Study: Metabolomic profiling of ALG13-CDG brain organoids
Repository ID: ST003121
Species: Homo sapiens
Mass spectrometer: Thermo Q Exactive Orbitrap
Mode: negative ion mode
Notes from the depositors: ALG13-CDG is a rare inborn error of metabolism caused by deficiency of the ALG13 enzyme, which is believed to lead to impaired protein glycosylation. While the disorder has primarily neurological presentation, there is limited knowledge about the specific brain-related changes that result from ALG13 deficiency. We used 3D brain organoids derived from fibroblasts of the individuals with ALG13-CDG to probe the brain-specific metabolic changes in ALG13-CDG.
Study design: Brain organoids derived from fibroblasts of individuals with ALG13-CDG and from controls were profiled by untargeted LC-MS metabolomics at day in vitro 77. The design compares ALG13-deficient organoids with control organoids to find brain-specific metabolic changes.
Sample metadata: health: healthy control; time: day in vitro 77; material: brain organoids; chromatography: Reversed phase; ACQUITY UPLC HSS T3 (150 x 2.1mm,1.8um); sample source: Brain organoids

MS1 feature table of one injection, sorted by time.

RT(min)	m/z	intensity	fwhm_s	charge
23.04	147.030	8.1e5	19	-
23.04	255.114	6.4e5	11	-
23.05	116.929	1.0e7	4	-
23.05	170.119	4.1e6	20	1
23.05	145.014	1.3e6	32	-
23.05	287.197	7.4e5	21	-
23.05	213.126	5.6e5	11	-
23.06	294.132	4.0e6	14	1
23.06	455.276	3.0e6	8	1
23.06	553.442	1.3e6	11	1
23.06	371.254	8.8e5	13	-
23.07	156.103	1.3e7	6	-
23.07	425.265	8.3e6	9	1
23.07	422.203	2.1e6	13	1
23.07	441.297	1.5e6	13	1
23.07	385.306	1.1e6	21	1
23.07	447.248	6.1e5	10	-
23.07	566.418	5.6e5	14	1
23.09	552.439	4.0e6	11	-
23.09	339.301	2.7e6	19	1
23.09	511.339	1.7e6	13	1
23.09	375.278	9.1e5	20	1
23.09	422.302	6.0e5	11	-
23.10	399.322	1.1e7	21	1
23.10	212.136	9.7e5	5	-
23.11	685.200	7.3e5	6	1
23.12	130.944	1.7e7	7	-
23.13	192.049	1.7e7	9	1
23.13	156.103	1.6e7	9	1
23.13	116.929	1.3e7	6	-
23.13	127.077	9.1e6	17	1
23.13	289.101	3.3e6	10	1
23.13	200.129	2.5e6	17	1
23.13	240.124	2.2e6	60	-
23.13	433.017	2.1e6	10	1
23.13	168.139	8.8e5	13	-
23.13	173.118	8.0e5	6	-
23.13	667.190	1.7e6	6	1
23.13	546.228	1.2e6	7	1
23.13	285.182	7.6e5	31	-
23.14	415.094	8.1e5	9	-
23.17	130.944	1.5e7	3	-
23.18	220.134	5.5e5	18	-
23.22	130.944	1.7e7	3	-
23.22	353.280	9.7e6	19	1
23.22	238.145	3.2e6	20	1
23.22	209.106	9.5e5	17	-
23.22	687.147	7.6e5	6	1
23.23	116.929	1.2e7	129	-
23.23	439.281	5.1e6	10	1
23.23	298.165	1.4e6	18	1
23.23	686.209	7.2e5	10	1
23.23	908.310	6.8e5	6	1
23.24	201.113	2.5e6	14	1
23.25	328.249	1.1e6	16	1
23.25	580.434	9.1e5	10	1
23.26	308.147	7.4e6	14	1
23.26	423.123	1.5e6	8	1
23.26	465.297	8.0e5	9	-
23.26	456.316	5.8e5	17	-
23.27	130.944	1.7e7	6	-
23.27	227.142	2.3e6	13	-
23.27	566.455	2.2e6	10	1
23.27	439.318	8.2e5	15	1
23.27	354.063	7.9e5	11	-
23.27	464.105	7.2e5	36	-
23.27	486.101	7.1e5	10	-
23.27	262.121	6.6e5	13	-
23.27	560.244	6.3e5	7	-
23.27	326.069	5.8e5	12	-
23.27	497.323	5.8e5	13	-
23.27	513.319	5.6e5	15	-
23.27	388.270	5.5e5	15	-
23.28	436.219	3.9e6	15	1
23.28	385.270	2.6e6	14	1
23.28	475.279	1.9e6	12	1
23.28	322.132	1.2e6	14	-
23.28	386.254	6.4e5	15	-
23.29	469.292	1.4e6	15	1
23.30	226.139	3.9e6	6	-
23.30	507.344	6.0e5	14	-
23.31	390.150	7.2e5	14	-
23.32	270.243	6.4e6	15	1
23.32	282.134	9.3e5	11	-
23.33	270.134	2.6e6	12	1
23.33	226.140	2.4e6	7	-
23.33	525.355	2.0e6	14	-
23.33	244.119	5.7e5	27	-
23.34	481.292	2.2e6	11	1
23.34	226.154	7.2e5	17	-
23.34	192.139	9.0e5	41	-
23.35	526.358	7.4e5	14	-
23.36	300.145	5.5e5	54	-
23.37	222.150	1.9e6	17	1
23.37	256.119	7.4e5	16	-
23.37	527.407	6.1e5	11	-
23.38	226.151	2.7e6	6	-
23.38	314.160	1.2e6	50	-
23.38	438.286	6.2e5	11	-
23.39	271.155	2.0e6	17	-
23.40	314.197	1.5e6	14	1
23.41	313.213	1.9e6	14	1
23.42	198.114	1.6e6	16	-
23.42	450.297	7.0e5	12	1
23.42	210.114	6.8e5	54	-
23.43	211.134	1.4e7	5	1
23.45	224.149	7.0e5	15	-
23.47	228.160	6.8e6	39	1
23.47	338.269	5.8e5	13	-
23.48	223.145	5.7e6	17	-
23.49	130.944	1.4e7	5	-
23.51	379.296	2.3e6	13	1
23.51	301.213	1.8e6	20	-
23.51	509.360	7.9e5	19	1
23.52	454.111	1.1e6	10	1
23.52	241.192	8.8e5	17	-
23.53	252.160	1.2e6	55	-
23.54	282.207	4.6e6	16	1
23.57	139.077	6.7e6	18	1
23.57	85.030	1.3e6	19	-
23.60	253.156	2.6e6	13	1
23.60	226.139	7.0e5	12	-
23.60	221.130	5.5e5	16	-
23.62	196.098	3.8e6	14	1
23.62	342.228	2.8e6	20	1
23.62	355.259	1.0e6	19	-
23.62	264.197	7.9e5	15	-
23.63	230.140	7.1e5	18	-
23.66	127.113	9.1e5	14	-
23.67	206.119	1.1e6	19	-
23.67	510.392	9.4e5	13	1
23.67	319.215	7.5e5	16	1
23.68	383.254	5.4e5	12	-
23.69	329.207	6.5e5	16	-
23.70	343.259	9.2e6	25	1
23.70	283.239	1.4e6	18	1
23.70	295.202	1.3e6	16	-
23.71	329.244	8.0e5	25	-
23.71	226.139	5.7e5	15	-
23.73	523.339	6.0e5	17	-
23.73	412.326	5.8e5	12	-
23.75	200.166	7.1e5	17	-
23.76	274.166	1.8e6	23	1
23.76	264.137	6.9e5	16	-
23.77	207.150	3.5e6	28	1
23.77	411.322	2.3e6	14	-
23.77	296.186	2.2e6	24	-
23.77	455.313	2.1e6	13	1
23.78	212.166	8.8e6	18	1
23.78	224.166	1.5e6	25	-
23.79	341.215	1.1e6	16	-
23.79	354.283	8.4e5	16	-
23.79	397.307	7.4e5	40	-
23.82	340.212	5.7e6	17	-
23.82	214.145	3.8e6	29	-
23.85	270.134	7.9e6	11	1
23.87	130.944	1.5e7	17	-
23.87	158.119	7.1e6	113	1
23.87	199.134	8.9e5	24	-
23.88	169.123	1.4e6	12	-
23.89	213.113	1.2e7	12	1
23.89	510.329	5.9e5	12	-
23.92	370.259	9.3e5	16	1
23.93	300.181	1.5e7	14	1
23.93	240.160	1.4e7	16	1
23.93	283.103	1.4e6	122	-
23.93	467.313	1.3e6	8	1
23.93	541.423	6.8e5	8	1
23.93	276.137	6.7e5	13	-
23.93	328.176	6.1e5	33	-
23.95	286.166	2.1e6	17	1
23.95	182.119	1.0e6	17	-
23.95	224.093	5.9e5	13	-
23.96	215.129	4.0e6	12	1
23.96	222.150	3.0e6	17	1
23.96	123.082	1.8e6	13	-
23.96	255.072	8.6e5	50	-
23.96	180.103	7.5e5	17	-
23.98	242.146	7.2e5	3	-
23.99	282.171	2.6e6	31	1
24.01	144.103	1.1e6	33	-
24.02	242.176	8.6e6	14	1
24.02	129.092	1.9e6	17	-
24.02	370.186	7.9e5	13	-
24.02	357.238	5.8e5	21	-
24.03	483.308	2.0e6	11	1
24.03	198.150	1.2e6	16	-
24.04	324.142	2.8e6	12	1
24.04	254.176	6.7e5	21	-
24.05	170.155	6.2e6	14	1
24.05	485.323	7.3e5	11	1
24.05	250.181	7.0e5	16	-
24.05	243.137	6.0e5	13	-
24.06	485.287	2.8e6	10	1
24.06	452.214	2.0e6	14	-
24.06	342.064	1.9e6	13	1
24.08	242.133	1.1e6	12	-
24.08	242.134	8.6e5	5	-
24.09	272.150	6.3e5	18	-
24.10	253.192	3.7e6	12	1
24.10	208.134	3.5e6	13	1
24.10	208.098	1.1e6	17	-
24.10	241.156	7.9e5	16	-
24.11	251.132	1.4e6	12	-
24.11	366.262	1.2e6	10	1
24.11	223.095	9.6e5	11	-
24.11	243.171	6.6e5	29	-
24.11	281.187	5.7e5	18	-
24.12	130.944	1.5e7	5	-
24.13	274.202	3.8e6	11	1
24.13	294.170	3.3e6	12	1
24.13	223.145	2.3e6	11	-
24.13	271.085	1.1e6	50	-
24.13	443.385	6.0e5	9	-
24.14	526.166	1.7e6	10	1
24.14	494.334	7.6e5	10	-
24.15	328.212	2.0e6	14	1
24.15	242.147	1.2e6	10	-
24.16	286.266	6.3e5	12	-
24.17	268.191	2.0e6	14	-
24.17	270.087	1.7e6	50	-
24.17	270.207	1.1e6	10	1
24.18	209.067	2.9e6	47	-
24.18	337.285	1.0e6	52	1
24.18	169.017	6.7e5	159	-
24.19	269.088	1.7e7	53	-
24.19	330.228	1.6e6	10	1
24.20	385.306	2.9e6	11	1
24.20	358.222	7.6e5	17	1
24.21	73.030	1.3e7	3	-
24.23	298.202	6.0e6	11	1
24.23	270.091	1.5e6	51	-
24.23	511.412	5.8e5	8	-
24.25	302.197	2.3e6	9	1
24.27	226.138	4.8e6	2	-
24.27	270.171	4.5e6	23	1
24.27	297.181	1.4e6	14	-
24.27	439.281	6.0e5	23	-
24.28	308.147	1.5e7	33	1
24.28	469.328	2.3e6	11	-
24.28	497.359	1.4e6	12	1
24.28	226.055	1.2e6	3	-
24.28	439.317	5.4e5	45	-
24.29	455.312	2.0e6	41	1
24.29	453.277	8.0e5	10	-
24.29	386.254	6.4e5	18	-
24.29	418.263	5.8e5	8	-
24.29	171.122	5.3e6	3	-
24.29	469.292	3.7e6	11	1
24.29	437.223	2.4e6	9	-
24.29	385.270	1.8e6	35	-
24.29	491.274	7.5e5	9	-
24.29	441.333	7.1e5	13	1
24.30	226.139	8.7e6	5	-
24.30	100.934	8.3e6	2	-
24.30	182.155	3.3e6	4	-
24.30	113.926	2.3e6	233	-
24.30	226.157	1.4e6	7	-
24.30	495.344	1.1e6	19	1
24.30	438.216	1.1e6	11	-
24.30	470.332	8.1e5	9	-
24.30	380.077	6.7e5	12	-
24.31	326.069	3.0e6	11	1
24.31	322.132	1.4e6	22	1
24.31	586.335	6.1e5	6	-
24.32	436.219	1.5e7	17	-
24.32	525.355	2.1e6	17	1
24.32	566.454	9.9e5	29	-
24.32	541.350	9.3e5	17	-
24.32	225.684	8.2e5	13	-
24.32	77.674	5.8e5	10	-
24.33	724.412	4.0e6	14	1
24.33	324.121	1.6e6	17	1
24.33	510.392	1.2e6	11	-
24.33	226.608	8.9e5	6	2
24.33	132.943	7.0e5	75	-
24.33	147.030	5.9e5	34	-
24.33	524.371	5.6e5	23	-
24.34	100.934	8.2e6	4	-
24.34	128.108	7.1e6	7	-
24.34	284.150	1.0e6	17	-
24.34	973.540	6.5e5	14	1
24.35	126.129	2.8e6	15	1
24.35	262.121	1.7e6	17	-
24.35	284.103	8.4e5	15	-
24.35	521.324	8.0e5	15	1
24.35	346.103	5.9e5	20	-
24.35	386.273	5.5e5	12	-
24.36	450.235	7.3e5	9	-
24.36	75.034	5.9e5	15	-
24.37	226.155	1.6e6	18	-
24.37	147.030	6.8e5	3	-
24.37	481.292	5.6e5	18	-
24.38	467.313	2.8e6	18	1
24.38	226.131	1.3e6	7	-
24.38	226.160	9.0e5	9	-
24.38	493.328	8.4e5	26	-
24.38	226.237	6.3e5	3	-
24.38	264.118	5.6e5	15	-
24.39	437.223	1.7e6	9	-
24.39	226.123	5.5e5	9	-
24.40	229.152	1.0e6	18	-
24.40	421.307	8.1e5	14	1
24.40	124.040	6.9e5	3	-
24.41	227.142	5.4e6	17	-
24.41	226.162	5.6e5	12	-
24.42	258.171	1.8e6	13	-
24.42	259.138	6.3e5	11	-
24.44	226.140	7.7e6	4	-
24.44	210.145	3.9e6	13	-
24.44	124.040	7.9e5	6	-
24.45	258.134	4.4e6	14	-
24.45	507.344	1.8e6	56	-
24.47	336.142	5.4e5	21	-
24.47	100.934	8.5e6	57	-
24.47	294.132	1.1e6	35	-
24.48	468.308	6.8e5	9	-
24.50	240.160	1.0e7	14	-
24.50	390.150	1.2e6	31	-
24.51	246.126	1.1e6	17	-
24.52	200.129	3.3e6	14	-
24.52	124.040	8.0e5	12	-
24.53	211.147	1.9e6	17	-
24.53	292.152	1.1e6	14	-
24.54	141.092	6.3e6	13	-
24.54	226.152	4.2e6	23	-
24.54	437.223	8.4e5	7	-
24.54	124.040	8.2e5	3	-
24.55	526.166	8.0e5	14	-
24.56	210.155	3.5e6	14	-
24.56	210.158	1.4e6	4	-
24.56	210.140	9.9e5	4	-
24.56	685.200	6.7e5	10	-
24.56	210.160	6.5e5	6	-
24.56	338.269	5.5e5	15	-
24.57	128.950	1.3e6	237	-
24.60	210.146	1.9e6	4	-
24.62	223.145	1.1e6	27	1
24.62	301.257	7.7e5	56	-
24.64	539.334	7.5e5	41	-
24.64	481.328	6.1e5	12	-
24.65	226.139	2.5e6	17	-
24.65	471.308	7.7e5	14	-
24.66	251.176	2.1e6	14	-
24.66	574.387	9.0e5	10	1
24.67	347.233	8.1e5	14	-
24.67	142.124	5.0e6	13	1
24.67	244.155	2.0e6	15	-
24.69	191.108	7.5e5	13	-
24.70	197.118	6.2e5	32	-
24.71	312.127	2.1e6	11	1
24.72	342.228	1.0e7	14	1
24.72	509.360	4.3e6	13	1
24.72	226.140	1.5e6	11	-
24.73	310.166	1.4e6	17	1
24.73	183.139	1.4e6	12	1
24.73	240.124	1.1e6	23	-
24.73	454.281	7.8e5	11	-
24.74	227.129	1.7e7	12	1
24.75	282.171	2.5e6	33	1
24.76	184.134	5.8e6	12	1
24.76	166.124	8.6e5	13	-
24.76	367.064	6.7e5	9	-
24.77	511.339	2.2e6	19	1
24.78	330.191	6.2e5	34	-
24.79	229.144	1.1e7	13	1
24.80	510.392	1.9e6	13	1
24.80	202.108	1.0e6	330	-
24.80	340.285	5.5e5	16	-
24.81	343.259	1.2e7	15	-
24.82	344.207	2.9e6	19	1
24.82	283.239	2.4e6	15	-
24.82	319.215	8.8e5	14	-
24.83	237.161	5.9e5	17	-
24.84	344.263	2.3e6	15	-
24.85	238.145	1.9e6	21	-
24.85	199.134	8.6e5	21	-
24.85	238.108	8.6e5	12	-
24.85	160.106	5.8e5	153	-
24.86	456.296	5.7e5	16	-
24.86	411.123	5.6e5	11	-
24.88	138.092	6.2e5	13	-
24.88	242.176	5.1e6	15	1
24.90	131.944	2.3e6	253	-
24.90	243.171	2.0e6	14	1
24.90	296.150	7.7e5	21	-
24.90	142.087	7.3e5	37	-
24.90	225.161	5.7e5	16	-
24.91	523.339	1.3e6	53	1
24.91	453.103	5.9e5	9	2
24.92	312.181	3.4e6	21	1
24.93	289.165	8.3e5	29	-
24.94	236.096	9.7e5	10	-
24.95	356.207	2.7e6	22	1
24.95	210.145	1.1e6	17	-
24.96	266.139	7.3e5	45	-
24.97	226.151	8.6e5	9	-
24.98	213.150	1.2e6	13	-
24.98	210.146	7.5e5	9	-
24.98	256.119	6.1e5	15	-
